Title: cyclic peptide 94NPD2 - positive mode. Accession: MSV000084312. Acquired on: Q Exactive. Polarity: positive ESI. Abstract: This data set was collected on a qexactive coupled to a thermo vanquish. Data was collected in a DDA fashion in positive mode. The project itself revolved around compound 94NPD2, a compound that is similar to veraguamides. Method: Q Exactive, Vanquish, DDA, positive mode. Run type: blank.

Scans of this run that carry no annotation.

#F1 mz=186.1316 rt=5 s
55.9349  72.2 / 72.9374  9.8 / 79.0212  11.4 / 88.0217  14.2 / 88.9685  11.8 / 90.9478  33.1 / 105.9350  50.4 / 113.9639  16.0 / 116.9518  30.0 / 117.9597  19.7 / 118.9429  13.4 / 118.9676  26.5 / 119.9753  38.9 / 123.9455  76.3 / 125.9610  12.0 / 126.0552  12.6 / 128.9509  52.8 / 134.9623  21.3 / 135.9454  30.8 / 136.9536  17.3 / 146.9615  40.6 / 153.9559  21.5 / 159.9692  9.6 / 163.1151  29.2 / 163.9405  100.0 / 163.9650  16.1 / 164.9840  10.8 / 181.9510  71.4

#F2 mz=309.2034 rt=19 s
59.0498  4.5 / 90.9768  41.9 / 91.8717  3.1 / 106.9506  16.1 / 116.8426  3.0 / 121.0282  3.8 / 157.0925  2.9 / 167.0342  6.3 / 174.9384  4.4 / 175.0342  45.9 / 190.1317  3.5 / 206.8154  3.7 / 240.9186  14.6 / 242.9229  3.8 / 274.0919  15.1 / 286.9219  12.9 / 309.2028  100.0

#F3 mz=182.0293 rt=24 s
72.9375  3.8 / 113.9638  27.6 / 116.9663  11.1 / 130.9819  13.5 / 131.9742  13.5 / 141.9586  6.2 / 144.9976  10.8 / 156.9977  6.2 / 159.0133  100.0 / 159.9694  7.6 / 160.0136  11.5 / 161.0093  4.6

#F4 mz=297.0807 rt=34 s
74.0970  18.7 / 84.9599  27.5 / 114.9607  20.5 / 200.9187  90.5 / 204.9337  22.3 / 218.9273  19.7 / 228.9130  81.8 / 232.9279  90.0 / 246.9238  24.9 / 250.9373  42.4 / 252.9121  100.0 / 256.9082  89.6 / 270.9228  33.7 / 274.9196  38.2 / 281.0493  29.9 / 282.0814  24.4 / 283.0302  86.7 / 283.9969  20.2

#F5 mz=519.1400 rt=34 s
64.0851  3.8 / 73.0472  8.7 / 91.0576  46.0 / 149.0449  19.9 / 152.8356  4.1 / 167.0553  53.2 / 223.0638  7.8 / 225.0430  4.4 / 281.0525  14.2 / 299.0610  100.0 / 300.0628  19.2 / 301.0594  7.6 / 344.9766  15.7 / 361.9481  4.8

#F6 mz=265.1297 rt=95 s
95.0858  7.3 / 113.0387  4.9 / 192.9111  9.5 / 202.8959  20.7 / 210.9215  9.4 / 220.9066  100.0 / 238.9173  10.1 / 251.3170  5.8 / 265.1331  28.8

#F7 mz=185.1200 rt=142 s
55.9349  7.7 / 61.0109  4.2 / 79.0213  7.9 / 84.9599  100.0 / 88.0219  4.3 / 90.9479  4.1 / 93.0368  11.3 / 95.0162  6.5 / 102.9704  24.5 / 105.9350  6.1 / 114.9563  5.8 / 116.9722  4.5 / 117.9798  8.7 / 119.9753  4.6 / 120.9810  13.0 / 123.9456  9.3 / 125.9864  5.8 / 126.0912  5.1 / 128.9509  6.0 / 134.0124  5.4 / 143.9970  23.2 / 145.1044  4.7 / 146.9614  4.8 / 162.0076  26.6 / 163.0018  6.2 / 163.1150  24.4 / 163.9405  12.0 / 181.9509  8.2

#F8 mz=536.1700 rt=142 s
73.0472  7.3 / 91.0575  21.2 / 149.0450  12.8 / 167.0558  34.4 / 223.0655  5.0 / 225.0428  5.5 / 239.0945  7.4 / 281.0517  12.9 / 299.0612  100.0 / 300.0617  27.7 / 301.0592  7.3 / 344.9776  13.8 / 415.0375  4.6

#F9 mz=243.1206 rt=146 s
84.9597  3.0 / 95.0857  2.5 / 107.0852  2.6 / 109.0650  2.2 / 113.0593  2.6 / 114.0916  2.2 / 125.0970  2.4 / 130.0072  2.8 / 143.9968  2.3 / 148.0184  4.0 / 162.0079  10.5 / 169.0853  2.7 / 178.9979  2.9 / 180.1748  2.8 / 199.9338  2.3 / 209.1169  2.3 / 219.9585  3.1 / 220.9060  11.2 / 226.1801  10.1 / 243.1202  100.0

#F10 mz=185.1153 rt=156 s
55.9349  5.5 / 61.0109  4.6 / 79.0213  12.9 / 84.9599  100.0 / 88.0218  4.9 / 93.0367  12.7 / 95.0160  7.7 / 102.9703  22.4 / 105.9346  4.7 / 114.9562  4.3 / 116.9719  4.2 / 117.9798  8.2 / 120.9808  10.3 / 123.9454  7.1 / 125.9864  5.2 / 126.0916  5.7 / 128.9507  6.1 / 132.9666  4.0 / 134.0126  5.4 / 143.9969  22.7 / 145.1048  5.0 / 146.9615  4.6 / 162.0076  25.9 / 163.0019  5.1 / 163.1151  29.2 / 163.9406  9.4 / 181.9506  6.2 / 185.1150  10.4

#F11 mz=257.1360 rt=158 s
53.9707  1.8 / 84.9599  2.4 / 89.0598  3.0 / 93.0699  2.6 / 101.8885  1.9 / 109.1014  2.4 / 133.0861  2.3 / 150.1974  1.7 / 151.9023  1.7 / 154.8628  1.8 / 159.1179  1.9 / 194.9427  10.5 / 217.9592  19.8 / 234.9537  10.3 / 235.9698  2.5 / 257.1359  100.0

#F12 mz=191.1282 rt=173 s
59.0497  3.7 / 73.0652  72.5 / 80.9453  3.5 / 101.0597  61.5 / 102.0628  3.2 / 105.9631  55.0 / 107.9599  29.9 / 116.9663  31.9 / 123.9644  9.1 / 128.0194  29.0 / 133.0650  19.4 / 139.9823  50.0 / 140.9820  3.4 / 149.9532  14.2 / 151.9500  5.7 / 154.9691  7.8 / 167.9637  12.7 / 167.9771  100.0 / 168.9778  9.8 / 169.9603  7.0 / 169.9742  7.5

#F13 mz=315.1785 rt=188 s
74.0967  1.9 / 84.9599  3.5 / 101.8969  1.8 / 189.9610  2.5 / 207.9722  4.1 / 209.1111  2.0 / 232.9287  24.9 / 250.9384  15.1 / 263.9665  2.0 / 315.1777  100.0

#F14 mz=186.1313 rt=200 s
55.9350  4.8 / 61.0109  21.0 / 62.9902  5.6 / 75.0264  12.7 / 77.0056  6.4 / 79.0213  46.2 / 81.0006  7.8 / 83.0859  6.3 / 84.9599  23.5 / 88.0217  11.6 / 93.0368  45.3 / 95.0160  28.8 / 102.9703  7.2 / 107.0525  12.2 / 119.9751  5.8 / 121.0679  5.1 / 123.0805  6.6 / 123.9455  6.4 / 127.0941  4.3 / 128.9510  4.1 / 145.1044  18.5 / 146.9611  4.5 / 163.0018  7.2 / 163.1151  100.0 / 163.9403  6.5 / 164.1171  12.6 / 181.1258  6.3 / 181.9508  5.8

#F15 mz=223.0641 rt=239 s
72.9373  6.8 / 73.0287  5.7 / 90.9766  6.6 / 101.9499  16.5 / 113.9638  54.4 / 119.0492  7.9 / 125.0709  18.7 / 131.9740  29.1 / 132.9589  5.7 / 137.9716  9.2 / 141.9587  52.1 / 149.0233  10.1 / 153.9595  5.3 / 155.9746  57.0 / 156.9827  9.0 / 158.9716  7.4 / 159.9696  78.0 / 160.9869  25.7 / 176.9807  70.4 / 177.0545  6.7 / 177.9571  36.3 / 178.9972  16.8 / 194.9917  15.2 / 199.9966  100.0 / 200.9722  51.4 / 200.9963  5.4 / 207.1404  5.0 / 223.0639  28.9

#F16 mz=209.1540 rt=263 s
57.0705  1.7 / 60.0814  1.4 / 80.9480  6.1 / 84.9599  44.5 / 85.9633  4.6 / 86.9558  2.4 / 95.0854  1.5 / 102.9702  9.2 / 109.1016  1.7 / 120.9810  4.3 / 121.1014  1.3 / 125.9863  5.1 / 126.9898  2.1 / 133.1009  1.4 / 135.0805  1.5 / 143.9967  16.5 / 145.0004  5.0 / 146.0298  5.2 / 149.0598  1.6 / 151.0392  4.7 / 151.1113  1.4 / 153.0907  1.3 / 167.9764  1.5 / 168.0767  1.5 / 185.9879  1.5 / 186.9647  5.2 / 193.1222  5.2 / 209.1538  100.0

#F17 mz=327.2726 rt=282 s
77.0056  9.9 / 89.0597  4.8 / 95.0160  84.0 / 95.0856  4.6 / 96.0154  4.3 / 97.1015  3.0 / 98.9842  100.0 / 101.0709  7.4 / 174.9924  12.0 / 275.2008  3.3 / 327.2724  18.3

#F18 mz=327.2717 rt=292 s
77.0056  10.8 / 95.0160  100.0 / 95.0857  6.1 / 97.1015  4.5 / 98.9843  42.7 / 174.9925  7.7 / 327.2717  26.0

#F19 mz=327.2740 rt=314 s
77.0056  14.3 / 81.0700  3.6 / 83.0858  3.1 / 95.0160  100.0 / 95.0857  3.9 / 96.0152  5.7 / 97.1016  3.3 / 98.9844  4.8 / 113.0265  5.2 / 118.0322  3.5 / 310.3082  4.5 / 327.2736  18.2

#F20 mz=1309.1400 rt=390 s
87.0444  4.0 / 242.9854  3.3 / 323.1041  3.4 / 429.4962  3.2 / 665.5703  100.0 / 666.5719  91.0 / 667.5746  24.6

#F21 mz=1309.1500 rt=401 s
81.1085  5.0 / 103.9350  5.6 / 281.9755  8.0 / 293.2693  5.5 / 665.5704  100.0 / 666.5726  78.4 / 667.5762  38.1 / 1011.3309  6.9

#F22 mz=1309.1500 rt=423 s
87.0440  3.8 / 101.0710  4.5 / 211.9211  3.3 / 221.7541  3.5 / 223.0661  3.7 / 665.5706  100.0 / 666.5739  89.0 / 667.5717  19.2 / 898.4514  4.6

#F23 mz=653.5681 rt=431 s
55.0549  3.2 / 59.0496  3.8 / 95.0858  3.3 / 153.0036  14.5 / 155.0193  27.7 / 167.0197  11.7 / 169.0351  27.6 / 171.0143  100.0 / 172.0143  4.6 / 185.0298  99.2 / 186.0304  16.3 / 187.0275  3.3 / 407.3024  17.7 / 447.3502  3.0 / 587.5502  12.9 / 653.5723  49.2

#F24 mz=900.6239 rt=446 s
59.0498  6.7 / 91.0574  22.1 / 147.1199  31.1 / 197.0120  6.3 / 213.0074  21.5 / 214.9860  17.1 / 217.1988  5.1 / 229.0019  55.8 / 230.0024  5.8 / 232.9966  5.6 / 240.9842  11.7 / 247.0118  16.7 / 254.9627  15.8 / 254.9996  11.4 / 268.9779  11.2 / 281.1073  9.5 / 283.0848  6.7 / 297.0994  6.3 / 299.0801  5.1 / 307.2112  6.3 / 325.0777  14.2 / 339.0938  4.5 / 433.2988  100.0 / 434.2984  26.3 / 435.2997  4.4 / 447.3494  5.3 / 509.2932  6.4 / 579.3769  14.4

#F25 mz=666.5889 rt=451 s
59.0497  4.1 / 87.0442  9.4 / 153.0034  12.0 / 155.0192  21.8 / 171.0141  100.0 / 172.0138  11.7 / 391.3064  16.3 / 392.3083  5.2 / 407.3002  3.2 / 447.3490  3.1 / 643.5889  7.4 / 644.5903  4.2

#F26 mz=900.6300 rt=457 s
87.0444  8.7 / 91.0575  15.9 / 105.0730  8.8 / 147.1205  20.7 / 197.0116  11.3 / 213.0067  13.7 / 214.9864  16.5 / 217.1992  5.0 / 229.0018  53.4 / 232.9962  5.1 / 240.9843  9.7 / 247.0126  14.0 / 254.9617  11.4 / 267.0887  6.0 / 268.9784  5.5 / 281.1063  17.0 / 283.0846  11.1 / 297.1006  5.5 / 299.0794  4.6 / 325.0774  11.8 / 339.0952  6.1 / 433.2991  100.0 / 434.3008  36.7 / 435.2998  11.8 / 493.2663  5.5 / 509.2950  5.2 / 579.3806  9.5 / 580.3833  4.1

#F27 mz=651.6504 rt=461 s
59.0609  100.0 / 64.9779  3.3 / 169.0347  3.1 / 171.0140  5.6 / 185.0298  11.1

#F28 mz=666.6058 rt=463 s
153.0034  10.3 / 155.0192  22.6 / 171.0141  100.0 / 172.0138  12.4 / 173.0112  3.4 / 391.3060  10.3 / 392.3075  4.5 / 643.5887  5.4

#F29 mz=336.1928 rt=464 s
59.9308  6.5 / 80.9478  3.8 / 107.0605  7.1 / 124.0873  8.7 / 149.0707  7.9 / 171.8777  7.7 / 182.8698  7.7 / 188.8808  10.7 / 204.8945  6.1 / 206.8913  24.9 / 213.1136  24.5 / 222.8860  6.8 / 230.8740  13.1 / 231.8744  9.7 / 232.8707  62.4 / 250.8803  7.3 / 254.1399  4.6 / 254.8528  4.8 / 270.8689  11.5 / 271.8705  14.1 / 272.8653  75.2 / 273.8674  7.7 / 288.8799  9.0 / 289.8803  17.5 / 290.8762  87.1 / 291.8770  10.7 / 295.8811  4.3 / 336.1929  100.0

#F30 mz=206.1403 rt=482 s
59.0610  4.4 / 84.9599  100.0 / 102.9704  20.2 / 107.0606  4.6 / 115.9640  4.7 / 120.9809  9.6 / 125.9863  22.7 / 141.9781  8.5 / 143.9970  58.2 / 148.0871  8.9 / 162.0076  6.3 / 165.1140  4.8 / 184.9697  3.5 / 201.9322  4.3
